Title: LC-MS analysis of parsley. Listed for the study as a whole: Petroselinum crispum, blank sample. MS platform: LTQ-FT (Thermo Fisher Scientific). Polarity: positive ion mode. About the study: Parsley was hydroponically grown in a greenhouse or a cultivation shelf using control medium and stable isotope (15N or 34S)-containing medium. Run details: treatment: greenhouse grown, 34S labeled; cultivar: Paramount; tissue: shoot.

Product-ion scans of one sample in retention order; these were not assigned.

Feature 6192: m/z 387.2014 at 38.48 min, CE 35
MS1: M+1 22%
mz  height
167.112  100
184.890  5
192.988  8
209.078  9
210.919  50
225.102  33
245.155  4
258.969  6
261.150  16
267.153  10
296.946  4
307.292  5
313.130  6
323.172  17
327.264  17
330.276  4
342.844  24
344.379  8
355.412  18
357.411  13
368.241  14
369.237  23

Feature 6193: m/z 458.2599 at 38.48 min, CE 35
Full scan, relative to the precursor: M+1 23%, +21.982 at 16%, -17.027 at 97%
mz  height
144.130  20
190.055  12
195.192  8
220.762  6
235.084  6
283.006  6
296.349  14
301.230  7
306.286  41
326.070  11
329.354  6
338.102  13
377.321  13
391.655  7
398.488  6
408.168  6
412.281  8
414.164  13
415.338  5
440.211  100
441.415  8
449.357  10

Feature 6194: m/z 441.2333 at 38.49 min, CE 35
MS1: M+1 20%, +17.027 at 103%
mz  height
175.108  75
240.112  29
254.281  31
279.104  45
289.233  27
295.077  30
302.061  20
309.146  52
318.147  44
319.173  27
333.312  48
351.230  20
367.947  22
375.291  39
383.223  24
395.170  14
397.287  42
406.501  15
413.279  33
414.327  19
423.462  100
432.689  36

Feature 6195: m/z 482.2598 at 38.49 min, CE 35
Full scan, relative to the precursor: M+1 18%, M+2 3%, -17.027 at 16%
mz  height
153.120  100
170.844  14
171.928  10
231.137  14
248.905  33
275.083  11
285.047  10
302.103  17
303.298  18
318.928  28
320.114  48
325.034  14
336.015  10
337.115  14
359.303  14
401.177  22
418.432  23
424.336  17
428.251  15
438.470  13
447.308  14
464.234  62

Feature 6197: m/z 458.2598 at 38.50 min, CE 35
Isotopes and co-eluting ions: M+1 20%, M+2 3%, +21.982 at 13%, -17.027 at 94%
mz  height
217.145  8
241.280  7
275.333  6
280.329  18
287.162  12
289.088  8
296.226  16
306.077  25
310.173  12
326.219  6
329.223  16
373.701  7
397.226  6
399.341  12
401.347  7
413.174  17
414.301  22
415.705  12
422.128  7
436.774  6
440.241  100
440.999  19

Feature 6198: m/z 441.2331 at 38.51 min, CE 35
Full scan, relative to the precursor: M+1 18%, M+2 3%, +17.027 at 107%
mz  height
142.120  18
156.872  16
162.959  13
175.043  28
192.964  20
197.198  14
240.226  17
260.978  12
279.071  10
293.221  14
309.006  33
317.982  19
320.249  11
354.233  14
355.244  16
363.395  12
368.335  12
375.297  33
378.256  12
397.302  11
423.218  100
424.285  13

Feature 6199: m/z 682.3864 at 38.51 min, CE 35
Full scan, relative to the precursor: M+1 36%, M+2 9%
mz  height
503.202  100

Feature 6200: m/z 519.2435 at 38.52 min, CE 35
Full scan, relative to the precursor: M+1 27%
mz  height
151.045  4
161.051  5
176.959  4
191.023  5
195.046  17
234.990  6
253.201  8
255.228  9
271.006  4
272.018  8
297.128  5
307.926  4
320.782  4
338.883  4
341.119  100
353.095  9
371.259  52
439.204  3
460.295  3
502.264  13
503.347  5

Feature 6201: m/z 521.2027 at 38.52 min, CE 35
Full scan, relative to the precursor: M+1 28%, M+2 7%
mz  height
160.959  10
191.089  10
195.107  13
253.237  7
273.143  29
279.040  7
311.198  6
312.668  6
323.048  6
329.158  6
338.950  8
341.153  100
342.260  31
353.193  9
358.997  11
371.154  64
372.224  23
439.082  6
466.949  7
477.072  7
485.260  8
503.145  54

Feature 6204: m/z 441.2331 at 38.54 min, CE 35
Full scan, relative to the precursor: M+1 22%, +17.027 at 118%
mz  height
140.822  11
175.179  63
176.898  12
216.153  9
220.055  9
240.217  23
279.127  52
299.259  9
300.906  13
318.322  29
318.987  9
321.238  16
354.294  10
360.161  15
393.059  17
395.178  46
396.058  24
397.455  31
411.086  15
413.367  33
423.481  100
424.350  22

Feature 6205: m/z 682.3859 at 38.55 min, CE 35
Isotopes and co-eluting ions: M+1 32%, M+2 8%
mz  height
503.174  100

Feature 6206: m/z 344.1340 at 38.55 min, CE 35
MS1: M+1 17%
mz  height
97.935  4
147.037  44
164.928  100
181.995  6
210.015  7
213.104  5
249.913  4
257.172  6
281.005  4
282.223  5
285.299  4
298.242  20
300.289  6
301.354  5
302.248  7
309.084  9
314.334  9
315.347  32
316.353  8
322.935  4
325.970  85
327.280  19

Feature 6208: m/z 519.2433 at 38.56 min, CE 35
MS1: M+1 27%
mz  height
160.999  14
195.201  9
253.072  6
270.964  8
272.119  7
277.193  3
297.144  8
324.968  7
339.275  4
341.173  79
352.871  10
358.129  5
371.157  100
439.004  4
460.518  3
484.116  5
502.385  8
503.418  4

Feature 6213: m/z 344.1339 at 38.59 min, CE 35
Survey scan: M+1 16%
mz  height
147.076  12
162.953  3
164.987  100
309.008  5

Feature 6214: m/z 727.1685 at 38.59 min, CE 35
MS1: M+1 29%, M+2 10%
mz  height
271.193  8
317.140  100
359.237  5
433.163  14
479.035  84
547.049  6
565.083  20
595.083  11

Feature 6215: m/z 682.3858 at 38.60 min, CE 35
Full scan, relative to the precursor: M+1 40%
mz  height
503.188  100

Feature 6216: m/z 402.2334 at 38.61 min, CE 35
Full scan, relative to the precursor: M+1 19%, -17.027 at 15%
mz  height
385.186  100

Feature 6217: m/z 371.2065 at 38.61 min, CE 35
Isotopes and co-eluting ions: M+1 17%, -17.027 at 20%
mz  height
132.873  18
173.115  11
176.894  13
191.180  20
192.977  9
202.999  47
209.179  66
217.038  21
224.865  40
250.901  9
284.068  10
293.249  12
297.298  20
312.672  9
327.231  13
329.156  15
335.244  17
339.349  8
343.308  31
353.085  100
353.869  11
355.057  10

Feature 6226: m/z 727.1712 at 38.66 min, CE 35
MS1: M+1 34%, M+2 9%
mz  height
317.095  100
359.139  7
479.033  65
547.186  7
565.016  17

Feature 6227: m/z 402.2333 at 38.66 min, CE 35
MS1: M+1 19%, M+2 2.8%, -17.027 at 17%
mz  height
385.141  100

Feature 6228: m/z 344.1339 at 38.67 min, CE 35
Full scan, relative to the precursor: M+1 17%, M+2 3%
mz  height
146.973  9
162.948  4
164.907  100
295.187  4
308.961  6

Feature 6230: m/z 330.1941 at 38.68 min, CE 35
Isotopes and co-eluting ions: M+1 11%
mz  height
181.997  4
188.957  4
209.208  4
212.109  3
242.133  4
284.138  8
286.238  9
300.219  7
307.794  3
312.316  100
313.114  5
315.239  8
321.095  16

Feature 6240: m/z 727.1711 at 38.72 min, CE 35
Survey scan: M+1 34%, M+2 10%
mz  height
317.160  100
359.249  7
479.035  63
547.103  7
565.022  17

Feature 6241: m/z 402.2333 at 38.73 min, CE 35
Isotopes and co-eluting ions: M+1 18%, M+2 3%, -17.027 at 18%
mz  height
385.116  100

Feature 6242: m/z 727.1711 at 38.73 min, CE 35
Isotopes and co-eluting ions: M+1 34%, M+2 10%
mz  height
317.093  100
318.147  54
359.157  8
360.122  6
479.091  65
480.125  50
547.281  7
548.241  7
565.020  13
566.156  17

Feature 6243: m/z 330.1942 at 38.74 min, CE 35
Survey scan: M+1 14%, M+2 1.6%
mz  height
184.011  3
211.874  4
225.012  3
241.034  3
273.243  7
283.979  3
285.327  3
286.180  9
302.321  9
302.997  5
312.296  100

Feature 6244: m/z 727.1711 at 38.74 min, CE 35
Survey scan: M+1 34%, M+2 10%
mz  height
317.071  100
318.166  72
319.104  65
359.121  7
360.118  7
361.230  6
479.137  36
480.069  36
481.024  84
548.326  4
549.203  8
565.039  7
566.063  9
567.080  26

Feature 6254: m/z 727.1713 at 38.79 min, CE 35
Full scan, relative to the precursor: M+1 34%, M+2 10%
mz  height
317.126  100
359.099  7
479.051  64
547.158  6
565.069  17

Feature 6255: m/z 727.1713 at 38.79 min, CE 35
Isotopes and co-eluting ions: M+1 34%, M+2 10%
mz  height
317.094  100
318.072  40
359.094  7
360.127  5
479.083  51
480.066  38
547.068  5
548.166  4
564.981  18
566.021  13

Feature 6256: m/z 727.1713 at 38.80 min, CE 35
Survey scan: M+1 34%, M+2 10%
mz  height
317.084  100
318.046  82
319.184  79
359.149  7
360.153  7
361.213  9
479.036  39
480.255  61
481.099  84
531.078  3
548.117  4
549.194  14
565.000  7
566.160  13
567.070  30

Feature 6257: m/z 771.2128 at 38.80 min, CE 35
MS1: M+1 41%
mz  height
271.017  100

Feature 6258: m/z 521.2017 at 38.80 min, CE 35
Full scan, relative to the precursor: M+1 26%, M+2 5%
mz  height
161.003  6
175.225  5
179.018  5
254.978  5
282.198  12
306.208  6
341.115  26
342.090  4
349.204  4
350.955  7
359.217  8
371.328  100
372.289  52
375.370  6
434.360  6
439.258  12
459.349  6
463.539  4
477.203  8
493.360  10
503.229  34
512.053  12

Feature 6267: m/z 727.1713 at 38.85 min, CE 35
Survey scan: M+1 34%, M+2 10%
mz  height
302.113  3
317.149  100
318.100  56
319.125  68
359.066  6
360.131  5
361.240  5
479.058  29
480.052  36
481.111  81
547.104  3
549.208  10
565.084  5
566.255  9
567.169  26
710.958  4

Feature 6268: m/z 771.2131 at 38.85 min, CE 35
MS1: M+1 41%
mz  height
271.058  100

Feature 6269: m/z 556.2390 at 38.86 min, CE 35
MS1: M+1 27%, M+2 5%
mz  height
160.999  3
311.102  14
323.208  15
341.012  36
358.388  3
359.100  9
503.198  5
519.558  8
520.749  100
537.707  5

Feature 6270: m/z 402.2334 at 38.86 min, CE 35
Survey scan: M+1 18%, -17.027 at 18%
mz  height
385.349  24
386.310  100

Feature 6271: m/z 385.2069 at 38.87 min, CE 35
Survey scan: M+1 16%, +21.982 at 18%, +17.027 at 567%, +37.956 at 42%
mz  height
131.007  8
133.037  44
147.002  37
162.923  8
175.062  15
177.142  54
188.145  3
191.213  35
207.142  17
208.963  3
221.081  14
223.264  22
235.128  52
250.994  17
253.315  7
279.098  32
283.181  5
297.094  21
323.056  6
339.068  76
341.311  8
367.225  100

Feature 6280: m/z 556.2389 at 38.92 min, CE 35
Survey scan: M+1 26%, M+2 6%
mz  height
160.955  7
162.982  4
311.206  17
323.201  17
340.949  61
358.402  10
359.140  5
394.050  4
503.090  9
519.915  11
520.833  100
537.365  5
538.262  13

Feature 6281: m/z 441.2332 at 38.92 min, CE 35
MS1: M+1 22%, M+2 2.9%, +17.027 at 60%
mz  height
137.019  11
138.093  23
193.091  24
277.119  21
278.898  25
288.933  7
321.050  42
322.974  13
333.095  9
337.370  21
339.222  7
353.198  9
367.053  14
370.213  24
375.158  42
383.405  7
385.759  8
405.191  27
407.326  7
409.179  7
423.280  100
424.462  65

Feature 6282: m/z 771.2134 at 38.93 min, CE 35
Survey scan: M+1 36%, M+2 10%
mz  height
271.050  100

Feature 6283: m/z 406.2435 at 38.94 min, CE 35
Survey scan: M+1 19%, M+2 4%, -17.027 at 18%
mz  height
349.290  100

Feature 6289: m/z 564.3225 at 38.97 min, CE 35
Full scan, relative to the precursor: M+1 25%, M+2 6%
mz  height
385.129  100

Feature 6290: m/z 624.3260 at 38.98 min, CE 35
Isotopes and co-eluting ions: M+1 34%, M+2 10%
mz  height
190.984  8
278.990  4
367.028  8
409.039  100
570.346  6
570.993  28

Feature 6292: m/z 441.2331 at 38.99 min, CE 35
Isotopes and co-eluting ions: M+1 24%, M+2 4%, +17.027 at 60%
mz  height
137.069  100
138.075  48
226.989  16
276.935  12
279.084  21
294.975  43
320.894  10
325.301  16
357.156  21
367.004  26
368.152  16
371.405  10
375.397  10
380.195  21
381.227  20
383.054  25
385.969  9
392.687  9
396.376  26
397.417  20
405.072  16
423.134  94

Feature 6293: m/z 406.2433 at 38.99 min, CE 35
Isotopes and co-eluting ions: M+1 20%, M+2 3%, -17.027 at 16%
mz  height
349.341  100
388.206  6

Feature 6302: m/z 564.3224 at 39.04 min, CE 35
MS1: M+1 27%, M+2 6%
mz  height
385.134  100

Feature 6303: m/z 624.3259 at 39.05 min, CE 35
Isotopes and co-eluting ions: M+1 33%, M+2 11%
mz  height
191.011  9
235.018  4
279.061  4
367.125  8
409.167  100
570.225  4
571.026  33

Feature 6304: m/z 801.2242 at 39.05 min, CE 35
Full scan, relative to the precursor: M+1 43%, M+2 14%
mz  height
286.057  9
301.059  100

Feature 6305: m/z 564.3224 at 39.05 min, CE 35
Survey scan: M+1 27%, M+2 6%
mz  height
385.164  100

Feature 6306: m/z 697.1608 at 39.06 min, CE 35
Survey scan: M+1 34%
mz  height
287.064  91
329.132  3
431.244  4
449.060  100
499.081  5
517.184  44
518.201  5
535.092  18
665.249  16
679.225  5

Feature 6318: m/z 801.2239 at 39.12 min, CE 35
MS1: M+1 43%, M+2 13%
mz  height
286.039  9
301.068  100

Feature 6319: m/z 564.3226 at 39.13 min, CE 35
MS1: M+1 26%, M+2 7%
mz  height
385.163  100

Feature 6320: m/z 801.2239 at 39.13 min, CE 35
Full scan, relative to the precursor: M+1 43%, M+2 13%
mz  height
286.055  9
301.073  100
302.072  18

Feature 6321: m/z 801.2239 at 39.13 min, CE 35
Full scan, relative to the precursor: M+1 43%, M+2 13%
mz  height
286.089  8
287.070  6
288.093  4
301.131  100
302.123  67
303.127  38

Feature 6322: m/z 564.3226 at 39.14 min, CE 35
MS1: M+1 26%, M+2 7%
mz  height
385.165  100

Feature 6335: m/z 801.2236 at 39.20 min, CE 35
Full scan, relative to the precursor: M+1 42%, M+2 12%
mz  height
286.145  9
301.129  100
302.055  20

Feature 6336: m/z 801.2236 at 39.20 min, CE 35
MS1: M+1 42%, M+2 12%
mz  height
286.062  9
287.095  7
288.159  3
301.079  100
302.090  72
303.166  42

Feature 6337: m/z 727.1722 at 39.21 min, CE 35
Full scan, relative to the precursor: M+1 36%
mz  height
317.121  100
359.155  7
479.108  80
547.190  9
565.050  16

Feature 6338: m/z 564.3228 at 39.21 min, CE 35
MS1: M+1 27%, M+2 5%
mz  height
385.156  100
386.254  8

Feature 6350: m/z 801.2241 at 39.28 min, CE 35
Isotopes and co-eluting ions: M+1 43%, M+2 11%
mz  height
286.024  9
287.167  3
301.158  100
302.200  38
